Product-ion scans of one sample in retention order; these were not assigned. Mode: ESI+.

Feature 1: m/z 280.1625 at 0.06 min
149.023 | 100; 150.027 | 12; 57.071 | 10; 167.034 | 3

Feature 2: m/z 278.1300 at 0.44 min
157.049 | 100; 149.023 | 72; 158.053 | 11; 57.071 | 8; 133.050 | 4; 203.091 | 3; 129.018 | 3

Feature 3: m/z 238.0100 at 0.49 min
177.992 | 100; 163.977 | 22; 145.966 | 18; 208.003 | 11; 189.992 | 11; 164.985 | 7; 149.961 | 7; 163.075 | 6; 151.977 | 6; 105.034 | 5; 91.055 | 5; 165.993 | 4; 238.013 | 4; 59.050 | 3

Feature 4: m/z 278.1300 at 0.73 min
157.049 | 100; 149.023 | 53; 158.053 | 11; 57.071 | 6; 133.050 | 4; 203.091 | 3

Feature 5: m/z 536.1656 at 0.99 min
299.061 | 100; 167.055 | 26; 415.036 | 26; 359.028 | 13; 281.051 | 10; 344.976 | 10; 239.095 | 10; 149.045 | 9; 300.062 | 7; 223.063 | 6; 91.058 | 5

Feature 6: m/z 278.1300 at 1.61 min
157.049 | 100; 149.023 | 52; 158.053 | 11; 57.071 | 5; 133.050 | 4; 203.091 | 3; 129.018 | 3

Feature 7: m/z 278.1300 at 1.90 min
157.049 | 100; 149.023 | 56; 158.053 | 11; 57.071 | 6; 133.050 | 4; 203.091 | 4; 129.018 | 3

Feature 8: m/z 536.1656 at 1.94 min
299.061 | 100; 167.055 | 26; 415.036 | 25; 359.028 | 12; 281.051 | 10; 344.976 | 10; 149.045 | 9; 239.094 | 8; 300.061 | 6; 223.064 | 6; 91.058 | 5

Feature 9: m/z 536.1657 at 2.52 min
299.062 | 100; 415.037 | 28; 167.056 | 26; 359.029 | 14; 281.051 | 12; 149.045 | 10; 344.976 | 10; 239.095 | 9; 300.062 | 7; 223.064 | 7; 91.058 | 6; 221.084 | 3; 503.109 | 3

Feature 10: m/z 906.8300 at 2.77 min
226.951 | 100; 362.926 | 64; 430.913 | 30; 294.939 | 12; 158.964 | 8; 90.977 | 5

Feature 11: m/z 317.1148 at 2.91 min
180.904 | 100; 90.977 | 91; 202.886 | 33; 220.896 | 33; 270.873 | 32; 180.894 | 20; 180.004 | 10; 155.054 | 8; 185.065 | 8; 317.117 | 7; 158.964 | 6; 186.912 | 5; 257.111 | 5; 299.110 | 5

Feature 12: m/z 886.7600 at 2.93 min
258.899 | 100; 242.925 | 64; 122.925 | 33; 394.874 | 27; 274.873 | 22; 378.900 | 21; 326.886 | 18; 190.912 | 13; 226.951 | 9; 462.861 | 9; 310.913 | 8; 446.887 | 7; 410.848 | 6; 174.938 | 5

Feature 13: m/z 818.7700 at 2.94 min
258.899 | 100; 242.925 | 53; 122.925 | 37; 274.873 | 23; 190.912 | 16; 394.874 | 13; 378.900 | 10; 326.887 | 9; 226.951 | 7; 106.951 | 5; 174.938 | 5; 310.913 | 4; 462.861 | 3; 206.886 | 3

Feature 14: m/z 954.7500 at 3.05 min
258.899 | 100; 242.925 | 75; 394.874 | 40; 122.925 | 37; 378.900 | 34; 274.873 | 20; 326.887 | 20; 462.862 | 15; 226.951 | 15; 190.912 | 12; 446.888 | 12; 310.913 | 12; 106.951 | 7; 410.848 | 7

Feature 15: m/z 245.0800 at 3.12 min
107.967 | 100; 245.077 | 51; 90.977 | 36; 108.949 | 28; 106.951 | 5; 158.964 | 5; 213.085 | 4; 175.954 | 4

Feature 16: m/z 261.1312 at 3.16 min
261.131 | 100; 107.967 | 16; 124.923 | 8; 201.064 | 5; 123.941 | 4; 125.939 | 3; 90.977 | 3; 184.097 | 2; 193.046 | 2; 201.053 | 2; 86.097 | 1; 83.022 | 1; 146.060 | 1; 242.092 | 1

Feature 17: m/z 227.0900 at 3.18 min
90.977 | 100; 227.086 | 16; 158.964 | 15; 167.054 | 12; 167.043 | 4

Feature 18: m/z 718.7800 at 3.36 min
123.941 | 100; 293.896 | 43; 208.918 | 28; 378.873 | 13; 107.967 | 13; 277.922 | 12; 139.915 | 7; 362.899 | 5; 192.944 | 5

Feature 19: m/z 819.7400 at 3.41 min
139.915 | 100; 123.941 | 40; 224.892 | 30; 309.870 | 26; 293.896 | 25; 208.918 | 12; 378.873 | 11; 394.847 | 7; 277.922 | 3

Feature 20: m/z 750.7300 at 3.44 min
139.915 | 100; 224.892 | 24; 240.866 | 18; 309.870 | 14; 123.941 | 14; 325.844 | 7; 293.896 | 5; 208.918 | 3

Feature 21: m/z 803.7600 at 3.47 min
123.941 | 100; 293.896 | 61; 208.918 | 32; 378.873 | 24; 277.922 | 17; 107.967 | 15; 139.915 | 14; 362.899 | 11; 192.944 | 7; 463.851 | 4; 366.832 | 3

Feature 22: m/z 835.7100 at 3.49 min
139.915 | 100; 224.892 | 26; 309.869 | 21; 240.866 | 19; 123.941 | 17; 325.844 | 9; 293.896 | 9; 394.847 | 7; 208.918 | 4; 378.873 | 3

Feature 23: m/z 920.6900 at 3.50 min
139.915 | 100; 309.870 | 33; 224.892 | 30; 123.941 | 20; 240.866 | 19; 325.844 | 15; 293.896 | 13; 394.848 | 13; 378.874 | 8; 208.918 | 6; 410.821 | 5; 479.825 | 4

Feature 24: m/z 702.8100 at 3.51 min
107.967 | 100; 277.922 | 92; 192.945 | 46; 362.900 | 40; 139.915 | 11; 123.941 | 7; 368.832 | 5; 366.833 | 4; 350.859 | 4; 407.822 | 3

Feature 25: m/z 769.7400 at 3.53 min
350.859 | 100; 139.915 | 76; 366.833 | 68; 435.837 | 45; 451.811 | 41; 265.881 | 34; 123.941 | 31; 141.913 | 27; 281.855 | 25; 334.885 | 17; 372.841 | 11; 242.864 | 10; 457.819 | 10; 180.904 | 10

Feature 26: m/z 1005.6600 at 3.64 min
139.915 | 100; 309.870 | 45; 224.892 | 32; 394.847 | 24; 123.941 | 23; 293.896 | 19; 240.866 | 18; 325.844 | 16; 378.873 | 15; 479.825 | 10; 410.821 | 7; 208.918 | 6; 463.851 | 6; 564.804 | 5

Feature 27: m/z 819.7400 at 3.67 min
139.915 | 100; 123.941 | 41; 224.892 | 28; 293.896 | 25; 309.870 | 24; 208.918 | 13; 378.873 | 10; 394.847 | 8

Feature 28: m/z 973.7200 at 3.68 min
293.895 | 100; 123.941 | 92; 378.873 | 72; 362.899 | 36; 208.918 | 35; 463.851 | 33; 139.915 | 33; 277.922 | 29; 107.967 | 14; 548.828 | 13; 447.877 | 12; 192.944 | 8; 141.913 | 6; 532.854 | 5

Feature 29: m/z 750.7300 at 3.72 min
139.915 | 100; 224.892 | 22; 240.866 | 18; 309.870 | 14; 123.941 | 13; 325.844 | 8; 293.896 | 5; 208.918 | 4

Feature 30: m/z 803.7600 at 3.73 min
123.941 | 100; 293.896 | 62; 208.918 | 32; 378.873 | 25; 277.922 | 16; 107.967 | 16; 362.899 | 12; 139.915 | 11; 192.944 | 6; 463.851 | 4

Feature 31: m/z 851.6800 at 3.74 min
139.915 | 100; 240.866 | 36; 224.892 | 22; 309.870 | 20; 325.844 | 19; 123.941 | 11; 293.895 | 6; 410.821 | 6; 394.847 | 4; 208.919 | 3

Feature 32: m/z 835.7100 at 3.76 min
139.915 | 100; 224.892 | 25; 309.869 | 22; 240.866 | 18; 123.941 | 15; 325.843 | 9; 293.896 | 8; 394.847 | 7; 208.918 | 4; 378.874 | 3

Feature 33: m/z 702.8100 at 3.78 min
107.967 | 100; 277.922 | 87; 192.944 | 43; 362.899 | 37; 139.915 | 10; 123.941 | 5; 366.833 | 3; 368.831 | 3

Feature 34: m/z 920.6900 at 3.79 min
139.915 | 100; 309.870 | 35; 224.892 | 30; 240.866 | 20; 123.941 | 19; 293.896 | 15; 394.847 | 13; 325.843 | 13; 378.873 | 8; 208.918 | 7; 410.822 | 5; 479.825 | 5

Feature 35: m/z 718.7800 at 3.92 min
123.941 | 100; 293.896 | 43; 208.918 | 33; 107.967 | 13; 277.922 | 13; 378.874 | 12; 139.915 | 6; 362.899 | 5; 192.944 | 4

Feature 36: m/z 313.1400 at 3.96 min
91.055 | 100; 149.023 | 50; 164.930 | 34

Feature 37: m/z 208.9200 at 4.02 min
123.941 | 100; 191.179 | 5; 135.117 | 4; 113.964 | 4; 191.143 | 3; 149.133 | 3

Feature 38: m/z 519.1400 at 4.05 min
299.062 | 100; 167.055 | 34; 344.976 | 19; 415.037 | 14; 359.028 | 13; 91.058 | 13; 281.051 | 12; 149.045 | 10; 239.095 | 9; 322.824 | 6; 223.064 | 5; 300.062 | 5; 73.047 | 3

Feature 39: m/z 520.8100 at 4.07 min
265.871 | 100; 299.062 | 40; 350.849 | 33; 300.062 | 32; 180.894 | 22; 167.056 | 22; 249.897 | 16; 301.058 | 13; 180.904 | 8; 91.058 | 8; 345.976 | 7; 149.045 | 7; 416.037 | 6; 223.064 | 5

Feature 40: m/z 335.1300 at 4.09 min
164.921 | 100; 164.930 | 48; 335.125 | 24; 249.898 | 21; 249.908 | 5; 149.023 | 4; 107.967 | 4

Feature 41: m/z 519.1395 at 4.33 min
299.062 | 100; 167.055 | 32; 344.976 | 18; 415.037 | 14; 91.058 | 13; 359.028 | 13; 149.045 | 11; 281.051 | 10; 239.095 | 8; 223.064 | 5; 300.062 | 4

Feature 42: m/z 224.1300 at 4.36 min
149.023 | 100; 177.055 | 54; 224.128 | 43; 150.027 | 11; 178.058 | 8; 165.055 | 7; 139.915 | 3

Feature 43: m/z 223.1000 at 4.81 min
149.023 | 100; 177.055 | 58

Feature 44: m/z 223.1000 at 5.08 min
149.023 | 100; 177.055 | 60

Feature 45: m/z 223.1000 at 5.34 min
149.023 | 100; 177.055 | 59; 134.060 | 3

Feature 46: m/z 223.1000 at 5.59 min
149.023 | 100; 177.055 | 61; 134.060 | 6; 188.071 | 3

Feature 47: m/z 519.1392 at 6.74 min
299.062 | 100; 167.055 | 36; 344.976 | 22; 359.028 | 14; 415.036 | 13; 91.058 | 13; 281.051 | 12; 149.045 | 12; 239.095 | 10; 223.063 | 6; 300.062 | 4

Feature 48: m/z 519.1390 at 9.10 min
299.062 | 100; 167.055 | 31; 344.976 | 18; 359.028 | 15; 415.036 | 14; 149.045 | 13; 91.058 | 12; 281.051 | 11; 239.095 | 10; 223.064 | 5; 300.062 | 4

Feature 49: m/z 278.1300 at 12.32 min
157.049 | 100; 149.023 | 53; 158.053 | 11; 57.071 | 5; 133.050 | 4; 203.091 | 4

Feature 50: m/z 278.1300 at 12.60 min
157.049 | 100; 149.023 | 51; 158.053 | 11; 57.071 | 5; 203.091 | 4; 133.050 | 4

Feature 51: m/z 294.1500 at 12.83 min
157.049 | 100; 203.091 | 27; 101.060 | 11; 149.023 | 4

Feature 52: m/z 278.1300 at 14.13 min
157.049 | 100; 149.023 | 58; 158.053 | 11; 57.071 | 5; 133.050 | 4; 203.091 | 4

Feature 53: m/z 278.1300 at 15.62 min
157.049 | 100; 149.023 | 51; 158.053 | 11; 57.071 | 5; 133.050 | 4; 203.091 | 4

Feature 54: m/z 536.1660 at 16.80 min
299.062 | 100; 167.056 | 26; 415.037 | 22; 359.028 | 11; 281.051 | 11; 239.095 | 9; 149.045 | 8; 344.976 | 7; 91.058 | 6; 223.064 | 5; 300.062 | 4

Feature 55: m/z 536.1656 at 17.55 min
299.061 | 100; 415.036 | 25; 167.055 | 25; 359.028 | 13; 281.051 | 12; 344.976 | 10; 239.095 | 10; 149.045 | 9; 223.064 | 7; 300.062 | 7; 91.058 | 6

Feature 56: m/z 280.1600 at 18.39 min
149.023 | 100; 150.027 | 12; 57.071 | 11; 167.034 | 3

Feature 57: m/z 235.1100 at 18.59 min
217.097 | 100; 235.107 | 64; 101.060 | 11; 217.195 | 10; 179.107 | 8; 192.980 | 5; 218.101 | 5; 207.031 | 5; 164.984 | 3

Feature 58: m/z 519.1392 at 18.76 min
299.061 | 100; 167.055 | 35; 344.976 | 17; 91.058 | 15; 359.028 | 14; 415.036 | 13; 149.045 | 12; 281.051 | 10; 239.095 | 8; 300.061 | 6; 223.063 | 4; 225.043 | 3

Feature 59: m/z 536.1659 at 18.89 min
299.062 | 100; 415.036 | 23; 167.055 | 21; 359.028 | 13; 281.051 | 10; 149.045 | 10; 239.095 | 10; 344.976 | 9; 300.062 | 7; 91.058 | 7; 223.064 | 6

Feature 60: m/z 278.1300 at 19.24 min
157.049 | 100; 149.023 | 65; 158.053 | 11; 57.071 | 7; 133.050 | 4; 203.091 | 4

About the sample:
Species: Aspergillus nidulans
Mass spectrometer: Q Exactive
Preparation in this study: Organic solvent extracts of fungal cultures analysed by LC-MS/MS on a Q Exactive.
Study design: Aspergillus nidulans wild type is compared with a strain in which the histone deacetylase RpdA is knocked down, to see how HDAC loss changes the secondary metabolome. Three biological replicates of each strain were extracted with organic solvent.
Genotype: wild type
Strain: FGSC A4
Extract: organic solvent extract
Project: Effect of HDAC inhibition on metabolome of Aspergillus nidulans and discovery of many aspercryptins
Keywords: HDAC inhibition, natural products, Secondary Metabolites, aspercryptin, fellutamide
